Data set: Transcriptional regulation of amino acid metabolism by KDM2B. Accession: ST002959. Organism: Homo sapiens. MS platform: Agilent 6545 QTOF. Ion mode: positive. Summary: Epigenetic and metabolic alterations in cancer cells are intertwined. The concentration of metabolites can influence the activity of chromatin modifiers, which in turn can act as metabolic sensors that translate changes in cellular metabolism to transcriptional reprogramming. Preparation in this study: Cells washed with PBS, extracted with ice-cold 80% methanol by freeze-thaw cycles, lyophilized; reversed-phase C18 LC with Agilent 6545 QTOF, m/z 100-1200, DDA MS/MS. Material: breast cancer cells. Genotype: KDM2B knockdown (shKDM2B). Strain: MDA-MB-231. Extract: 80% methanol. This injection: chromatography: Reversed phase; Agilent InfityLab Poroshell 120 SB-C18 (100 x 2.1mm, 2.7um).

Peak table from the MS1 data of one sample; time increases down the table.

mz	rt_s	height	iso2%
213.1482	605	2.1e5	-
160.0053	605	3.2e5	-
130.1589	605	2.1e5	-
420.3181	608	4.7e5	-
190.1434	608	3.8e5	-
213.1593	608	2.4e5	-
173.1169	608	2.3e5	-
83.0860	608	4.3e5	-
358.2211	608	1.6e5	-
316.2110	608	1.5e5	-
478.1065	609	1.1e6	9
425.7847	609	6.6e5	-
160.0424	609	5.6e5	-
297.0896	609	3.2e5	-
510.0440	609	2.2e5	31
335.1047	610	2.0e5	-
606.8305	610	1.7e5	-
509.0368	610	1.6e5	-
606.5813	610	1.6e5	-
512.8108	610	2.6e5	-
652.3315	610	2.4e5	-
306.1903	611	3.6e5	-
136.0614	611	3.0e5	-
652.5845	611	3.0e5	-
180.1014	611	1.6e5	-
903.4497	611	1.5e5	-
207.1585	611	1.5e5	-
163.0751	612	1.1e6	-
334.2218	612	5.5e5	-
450.1693	612	5.0e5	-
114.0914	612	3.2e5	-
452.2018	612	2.3e5	-
290.1955	612	2.3e5	-
257.1375	612	1.7e5	-
314.1277	612	1.7e5	-
401.2618	613	4.0e5	-
262.1641	613	3.6e5	-
300.1799	613	1.9e5	-
241.1426	613	1.6e5	-
325.1208	614	2.7e5	-
304.2110	615	3.5e5	-
486.1348	615	2.4e5	-
402.2475	616	2.0e5	-
241.2028	617	4.9e5	-
374.2164	617	2.3e5	-
229.1903	617	2.3e5	-
940.4342	618	3.2e5	-
340.2584	618	3.2e5	-
214.1911	618	1.6e5	-
111.1170	619	1.5e6	-
143.1427	619	3.6e5	-
129.1271	619	2.0e5	-
334.1856	620	4.6e5	-
126.1277	620	2.0e5	-
251.0463	620	1.9e5	-
145.9896	620	1.5e5	-
213.1955	621	2.1e5	-
362.2169	622	4.8e5	-
404.2267	622	1.6e5	-
139.1114	622	1.5e5	-
454.1089	623	1.9e5	-
232.1902	624	1.5e5	-
189.1118	625	2.0e5	-
783.4046	625	5.8e5	-
392.2270	625	4.2e5	-
423.2737	625	3.2e5	-
203.1275	625	2.4e5	-
271.2370	625	1.5e5	-
177.1482	626	3.7e5	-
222.2056	627	1.7e5	-
335.0098	627	2.6e5	-
185.1169	627	1.7e5	-
264.1438	628	3.3e5	-
304.1750	629	1.9e5	-
316.2265	629	1.5e5	-
735.3638	630	2.4e5	-
394.2070	632	3.3e5	-
404.2632	632	1.6e5	-
448.2889	632	6.9e5	-
227.1748	632	2.9e5	-
114.0914	634	2.8e5	-
994.7891	634	2.1e5	-
203.1208	635	2.8e5	-
217.1364	635	2.1e5	-
274.2004	635	1.5e5	-
330.2265	635	1.9e5	-
284.9603	635	1.5e5	-
445.2873	636	2.3e5	-
260.1852	637	3.4e5	-
227.1270	638	3.1e5	-
304.2112	638	3.1e5	-
114.0550	638	3.0e5	-
91.0565	638	3.0e5	-
290.1954	638	1.8e5	-
139.0752	639	1.8e5	-
689.3518	640	3.5e5	-
689.0991	640	2.4e5	-
918.4661	640	1.5e5	-
242.1746	640	6.1e5	-
287.2318	640	4.0e5	-
